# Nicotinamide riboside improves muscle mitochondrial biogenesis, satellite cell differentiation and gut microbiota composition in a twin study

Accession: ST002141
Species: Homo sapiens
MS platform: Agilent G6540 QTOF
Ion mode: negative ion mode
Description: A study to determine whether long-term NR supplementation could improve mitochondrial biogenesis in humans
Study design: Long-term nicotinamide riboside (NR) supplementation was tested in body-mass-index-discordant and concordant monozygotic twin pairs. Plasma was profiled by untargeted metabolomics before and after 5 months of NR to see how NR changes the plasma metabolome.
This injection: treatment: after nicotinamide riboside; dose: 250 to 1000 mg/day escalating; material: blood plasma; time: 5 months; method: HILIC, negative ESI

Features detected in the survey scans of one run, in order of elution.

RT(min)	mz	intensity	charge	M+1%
0.66	843.013	1.0e3	-	-
0.66	543.000	1.0e3	-	-
0.66	328.997	9.4e2	-	-
0.66	879.005	9.1e2	-	-
0.66	937.008	8.8e2	-	-
0.66	877.007	8.7e2	-	-
0.66	282.998	8.3e2	-	-
0.67	695.002	1.3e3	-	-
0.67	479.001	1.3e3	-	-
0.67	581.004	1.3e3	-	-
0.67	632.996	1.2e3	-	-
0.67	250.995	1.2e3	-	-
0.67	240.991	1.2e3	-	-
0.67	284.996	1.2e3	-	-
0.67	280.987	1.1e3	-	-
0.67	606.996	1.1e3	-	-
0.67	413.000	1.1e3	-	-
0.67	601.001	1.1e3	-	-
0.67	829.013	9.8e2	-	-
0.67	234.998	9.5e2	-	-
0.67	773.013	9.3e2	-	-
0.67	781.005	9.0e2	-	-
0.67	272.999	8.7e2	-	-
0.68	424.991	1.2e3	-	-
0.68	304.987	1.2e3	-	-
0.68	531.003	1.2e3	-	-
0.68	362.991	1.2e3	-	-
0.68	697.004	1.1e3	-	-
0.68	291.003	1.1e3	-	-
0.68	753.014	9.3e2	-	-
0.68	278.989	9.1e2	-	-
0.68	212.996	9.1e2	-	-
0.68	316.996	8.6e2	-	-
0.68	816.573	8.5e2	-	-
0.68	855.007	8.3e2	-	-
0.68	789.006	8.1e2	-	-
0.69	242.988	1.3e3	-	-
0.69	312.993	1.2e3	-	-
0.69	475.002	1.2e3	-	-
0.69	526.994	1.2e3	-	-
0.69	651.007	1.2e3	-	-
0.69	745.003	1.1e3	-	-
0.69	292.994	1.1e3	-	-
0.69	693.005	1.1e3	-	-
0.69	742.537	1.0e3	-	-
0.69	807.010	9.6e2	-	-
0.69	879.018	9.5e2	-	-
0.69	803.008	9.2e2	-	-
0.70	546.996	1.2e3	-	-
0.70	739.006	9.9e2	-	-
0.70	729.004	9.8e2	-	-
0.70	212.980	9.5e2	-	-
0.70	611.002	9.3e2	-	-
0.70	677.003	9.0e2	-	-
0.70	819.005	8.7e2	-	-
0.70	809.010	8.0e2	-	-
0.71	792.530	9.3e2	-	-
0.71	815.001	8.9e2	-	-
0.71	223.000	8.6e2	-	-
0.72	280.984	9.2e2	-	-
0.72	561.005	8.6e2	-	-
0.73	752.999	8.5e2	-	-
0.74	520.995	1.2e3	-	-
0.74	346.991	1.1e3	-	-
0.74	833.004	1.1e3	-	-
0.75	450.991	1.2e3	-	-
0.75	254.989	9.6e2	-	-
0.75	178.881	8.9e2	-	-
0.75	742.998	8.7e2	-	-
0.76	811.002	8.5e2	-	-
0.77	518.996	1.2e3	-	-
0.77	204.067	1.2e3	-	-
0.77	730.999	9.5e2	-	-
0.77	556.996	9.3e2	-	-
0.78	563.005	1.1e3	-	-
0.78	639.002	1.0e3	-	-
0.78	704.998	1.0e3	-	-
0.78	804.997	8.5e2	-	-
0.78	688.998	8.5e2	-	-
0.79	855.014	8.1e2	-	-
0.80	332.999	1.2e3	-	-
0.80	762.995	1.0e3	-	-
0.80	576.997	9.5e2	-	-
0.80	352.989	9.1e2	-	-
0.81	564.999	1.2e3	-	-
0.81	620.999	1.0e3	-	-
0.81	507.001	9.7e2	-	-
0.81	887.007	8.4e2	-	-
0.82	340.997	1.2e3	-	-
0.82	454.994	1.2e3	-	-
0.82	625.002	1.2e3	-	-
0.82	511.004	1.1e3	-	-
0.82	795.001	9.6e2	-	-
0.82	601.005	9.2e2	-	-
0.83	474.989	1.0e3	-	-
0.83	446.993	9.6e2	-	-
0.83	638.993	9.2e2	-	-
0.84	378.992	9.5e2	-	-
0.84	518.995	8.2e2	-	-
0.85	516.991	1.2e3	-	-
0.85	262.996	9.1e2	-	-
0.85	626.999	8.6e2	-	-
0.85	384.999	8.4e2	-	-
0.86	332.996	1.1e3	-	-
0.86	442.990	9.3e2	-	-
0.86	236.979	8.3e2	-	-
0.87	508.991	1.0e3	-	-
0.87	630.994	9.9e2	-	-
0.87	342.986	9.3e2	-	-
0.87	729.006	8.9e2	-	-
0.88	481.002	1.2e3	-	-
0.88	444.997	1.1e3	-	-
0.89	577.006	1.2e3	-	-
0.89	807.000	8.6e2	-	-
0.91	494.991	1.3e3	-	-
0.91	348.993	1.1e3	-	-
0.91	165.042	8.2e2	-	-
0.91	328.990	8.2e2	-	-
0.92	402.999	9.5e2	-	-
0.92	512.990	8.9e2	-	-
0.92	879.013	8.3e2	-	-
0.93	857.642	1.1e3	-	-
0.93	773.579	9.4e2	-	-
0.95	815.553	1.2e3	-	-
0.95	566.994	9.3e2	-	-
0.96	737.011	8.2e2	-	-
0.96	763.005	8.0e2	-	-
0.97	551.000	1.2e3	-	-
0.97	256.991	8.4e2	-	-
0.97	304.987	8.4e2	-	-
0.98	574.997	1.2e3	-	-
0.99	679.001	8.1e2	-	-
1.00	632.998	1.1e3	-	-
1.00	863.006	8.8e2	-	-
1.02	579.000	1.2e3	-	-
1.02	608.992	1.2e3	-	-
1.02	661.001	1.1e3	-	-
1.02	298.996	1.1e3	-	-
1.02	557.001	1.1e3	-	-
1.02	690.999	1.0e3	-	-
1.02	643.000	1.0e3	-	-
1.02	875.006	1.0e3	-	-
1.02	176.998	9.7e2	-	-
1.02	743.009	9.6e2	-	-
1.02	835.007	8.9e2	-	-
1.03	426.991	1.3e3	-	-
1.03	616.999	1.3e3	-	-
1.03	288.999	1.2e3	-	-
1.03	767.004	1.2e3	-	-
1.03	709.000	1.2e3	-	-
1.03	274.994	1.2e3	-	-
1.03	208.984	1.2e3	-	-
1.03	562.999	1.2e3	-	-
1.03	606.999	1.2e3	-	-
1.03	691.007	1.2e3	-	-
1.03	635.005	1.2e3	-	-
1.03	542.995	1.2e3	-	-
1.03	707.006	1.2e3	-	-
1.03	252.990	1.2e3	-	-
1.03	561.002	1.2e3	-	-
1.03	704.999	1.2e3	-	-
1.03	735.009	1.2e3	-	-
1.03	719.003	1.1e3	-	-
1.03	983.001	1.1e3	-	-
1.03	392.991	1.1e3	-	-
1.03	825.007	1.1e3	-	-
1.03	330.992	1.1e3	-	-
1.03	728.998	1.1e3	-	-
1.03	739.005	1.0e3	-	-
1.03	168.989	1.0e3	-	-
1.03	725.001	1.0e3	-	-
1.03	238.995	1.0e3	-	-
1.03	146.987	9.8e2	-	-
1.03	283.000	9.5e2	-	-
1.03	773.002	9.5e2	-	-
1.03	811.010	9.5e2	-	-
1.03	817.003	9.4e2	-	-
1.03	897.010	9.2e2	-	-
1.03	749.002	9.0e2	-	-
1.03	809.009	8.9e2	-	-
1.03	849.008	8.7e2	-	-
1.03	794.998	8.6e2	-	-
1.03	837.007	8.3e2	-	-
1.03	923.011	8.2e2	-	-
1.03	717.515	8.2e2	-	-
1.03	765.005	8.2e2	-	-
1.03	892.998	8.1e2	-	-
1.03	871.005	8.1e2	-	-
1.04	667.002	1.3e3	-	-
1.04	594.997	1.3e3	-	-
1.04	677.004	1.3e3	-	-
1.04	414.999	1.3e3	-	-
1.04	681.004	1.3e3	-	-
1.04	446.994	1.3e3	-	-
1.04	577.000	1.3e3	-	-
1.04	570.996	1.2e3	-	-
1.04	236.994	1.2e3	-	-
1.04	312.988	1.2e3	-	-
1.04	360.993	1.2e3	-	-
1.04	599.001	1.2e3	1	53
1.04	621.001	1.2e3	-	-
1.04	640.998	1.2e3	-	-
1.04	675.001	1.2e3	-	-
1.04	799.010	1.2e3	-	-
1.04	741.000	1.1e3	-	-
1.04	134.865	1.1e3	-	-
1.04	624.998	1.1e3	-	-
1.04	461.002	1.0e3	-	-
1.04	787.008	1.0e3	-	-
1.04	759.007	1.0e3	-	-
1.04	240.991	1.0e3	-	-
1.04	771.005	1.0e3	-	-
1.04	873.005	9.9e2	-	-
1.04	723.005	9.9e2	-	-
1.04	731.000	9.8e2	-	-
1.04	915.003	9.7e2	-	-
1.04	903.019	9.6e2	-	-
1.04	241.009	9.4e2	-	-
1.04	248.998	9.2e2	-	-
1.04	747.007	9.2e2	-	-
1.04	785.001	8.7e2	-	-
1.04	961.010	8.4e2	-	-
1.04	839.008	8.2e2	-	-
1.04	947.009	8.1e2	-	-
1.05	549.000	1.3e3	-	-
1.05	293.176	1.2e3	-	-
1.05	212.994	1.2e3	-	-
1.05	520.998	1.2e3	-	-
1.05	669.005	1.2e3	-	-
1.05	575.000	1.2e3	-	-
1.05	683.002	1.2e3	-	-
1.05	428.996	1.1e3	-	-
1.05	692.999	1.1e3	-	-
1.05	645.002	1.1e3	1	49
1.05	460.995	1.1e3	-	-
1.05	783.009	1.0e3	-	-
1.05	506.995	1.0e3	-	-
1.05	703.006	1.0e3	-	-
1.05	811.003	1.0e3	-	-
1.05	751.008	1.0e3	-	-
1.05	364.996	9.9e2	-	-
1.05	132.868	9.4e2	-	-
1.05	877.012	9.4e2	-	-
1.05	851.008	9.2e2	-	-
1.05	1045.013	8.5e2	-	-
1.05	845.008	8.4e2	-	-
1.05	911.006	8.1e2	-	-
1.06	727.004	1.1e3	-	-
1.06	662.999	1.1e3	-	-
1.06	558.996	1.1e3	-	-
1.06	781.005	9.2e2	-	-
1.06	260.997	8.5e2	-	-
1.06	909.006	8.0e2	-	-
1.07	592.998	1.1e3	-	-
1.07	462.996	1.1e3	-	-
1.07	755.005	1.1e3	-	-
1.07	611.002	1.0e3	-	-
1.07	712.996	8.2e2	-	-
1.08	450.991	1.2e3	-	-
1.08	688.997	9.5e2	-	-
1.08	869.008	8.8e2	-	-
1.08	766.990	8.4e2	-	-
1.09	438.992	9.6e2	-	-
1.09	596.998	8.9e2	-	-
1.10	466.994	1.0e3	-	-
1.10	753.004	8.7e2	-	-
1.11	566.998	1.2e3	-	-
1.11	694.997	1.0e3	-	-
1.11	620.992	9.3e2	-	-
1.11	861.006	8.9e2	-	-
1.11	718.997	8.6e2	-	-
1.13	492.993	9.9e2	-	-
1.14	588.329	9.6e2	-	-
1.14	497.003	8.8e2	-	-
1.15	636.349	1.3e3	-	-
1.15	653.002	8.7e2	-	-
1.15	790.996	8.1e2	-	-
1.16	634.334	1.2e3	-	-
1.16	447.000	1.1e3	-	-
1.17	510.252	1.2e3	-	-
1.17	751.008	9.0e2	-	-
1.18	432.997	1.2e3	-	-
1.18	522.998	1.2e3	-	-
1.18	651.000	8.4e2	-	-
1.18	582.995	8.1e2	-	-
1.19	402.989	1.1e3	-	-
1.19	474.995	1.1e3	-	-
1.19	695.003	1.0e3	-	-
1.19	648.997	8.2e2	-	-
1.19	478.993	8.1e2	-	-
1.20	470.994	1.0e3	-	-
1.20	543.003	9.9e2	-	-
1.20	330.995	8.1e2	-	-
1.21	518.998	1.1e3	-	-
1.21	328.990	1.0e3	-	-
1.21	789.001	9.1e2	-	-
1.21	362.996	8.4e2	-	-
1.22	1035.662	1.1e3	-	-
1.22	304.987	1.0e3	-	-
1.22	525.004	8.2e2	-	-
1.23	528.998	1.2e3	-	-
1.23	430.997	1.0e3	-	-
1.23	380.992	8.5e2	-	-
1.24	612.330	1.2e3	-	-
1.24	454.997	1.1e3	-	-
1.24	565.005	1.0e3	-	-
1.24	366.991	9.7e2	-	-
1.24	292.986	8.4e2	-	-
1.24	701.010	8.2e2	-	-
1.25	583.001	9.7e2	-	-
1.25	597.005	8.9e2	-	-
1.25	799.009	8.1e2	-	-
1.26	578.990	1.0e3	-	-
1.26	465.000	9.9e2	-	-
1.26	623.001	9.6e2	-	-
1.26	1111.691	8.5e2	-	-
1.27	683.001	9.1e2	-	-
1.27	508.338	9.1e2	-	-
1.27	404.992	8.5e2	-	-
1.27	1092.726	8.4e2	-	-
1.27	745.008	8.0e2	-	-
1.28	280.987	1.0e3	-	-
1.28	552.997	1.0e3	-	-
1.28	706.996	9.8e2	-	-
1.28	506.326	9.5e2	-	-
1.28	691.009	9.3e2	-	-
1.28	348.995	9.2e2	-	-
1.28	733.007	8.8e2	-	-
1.29	450.996	1.2e3	-	-
1.29	556.316	1.2e3	-	-
1.29	444.997	1.1e3	-	-
1.29	538.995	1.1e3	-	-
1.29	496.996	1.1e3	-	-
1.29	392.993	1.1e3	-	-
1.29	292.991	9.8e2	-	-
1.30	426.988	1.2e3	-	-
1.30	608.997	9.3e2	-	-
1.31	554.345	1.2e3	-	-
1.31	426.992	1.0e3	-	-
1.31	504.309	9.9e2	-	-
1.31	230.988	9.8e2	-	-
1.31	567.000	9.1e2	-	-
1.31	206.990	8.5e2	-	-
1.32	584.998	1.2e3	-	-
1.32	473.004	1.1e3	-	-
1.32	480.999	1.0e3	-	-
1.32	401.000	1.0e3	-	-
1.32	643.010	9.9e2	-	-
1.32	436.996	9.4e2	-	-
1.32	364.992	9.2e2	-	-
1.32	405.001	9.0e2	-	-
1.32	683.000	8.7e2	-	-
1.33	385.000	1.3e3	-	-
1.33	502.998	1.2e3	-	-
1.33	470.999	1.2e3	-	-
1.33	462.998	1.1e3	-	-
1.33	549.003	1.1e3	-	-
1.33	354.991	1.0e3	-	-
1.33	659.001	9.4e2	-	-
1.33	569.007	8.5e2	-	-
1.34	410.988	1.2e3	-	-
1.34	404.995	1.2e3	-	-
1.34	388.995	1.0e3	-	-
1.34	487.009	9.0e2	-	-
1.34	715.000	8.9e2	-	-
1.35	490.994	1.3e3	-	-
1.35	370.999	1.2e3	-	-
1.35	602.998	9.8e2	-	-
1.35	254.988	9.7e2	-	-
1.35	559.001	9.7e2	-	-
1.35	428.999	8.4e2	-	-
1.36	455.004	1.2e3	-	-
1.36	528.999	1.1e3	-	-
1.36	613.003	1.1e3	-	-
1.36	583.000	1.1e3	-	-
1.36	677.011	9.2e2	-	-
1.36	775.011	8.7e2	-	-
1.36	252.990	8.7e2	-	-
1.37	298.995	1.2e3	-	-
1.37	430.992	1.0e3	-	-
1.37	412.993	1.0e3	-	-
1.37	801.009	8.7e2	-	-
1.37	711.009	8.7e2	-	-
1.37	477.000	8.3e2	-	-
1.38	599.001	1.1e3	-	-
1.38	690.999	9.6e2	-	-
1.38	449.257	9.6e2	-	-
1.38	697.002	9.4e2	-	-
1.39	338.997	1.3e3	-	-
1.39	653.007	1.1e3	-	-
1.40	853.006	1.0e3	-	-
1.40	330.995	9.8e2	-	-
1.40	637.000	9.1e2	-	-
1.40	526.347	8.1e2	-	-
1.41	368.995	1.3e3	-	-
1.41	367.002	9.5e2	-	-
1.41	284.999	8.5e2	-	-
1.41	437.003	8.5e2	-	-
1.41	648.994	8.3e2	-	-
1.42	428.998	1.2e3	-	-
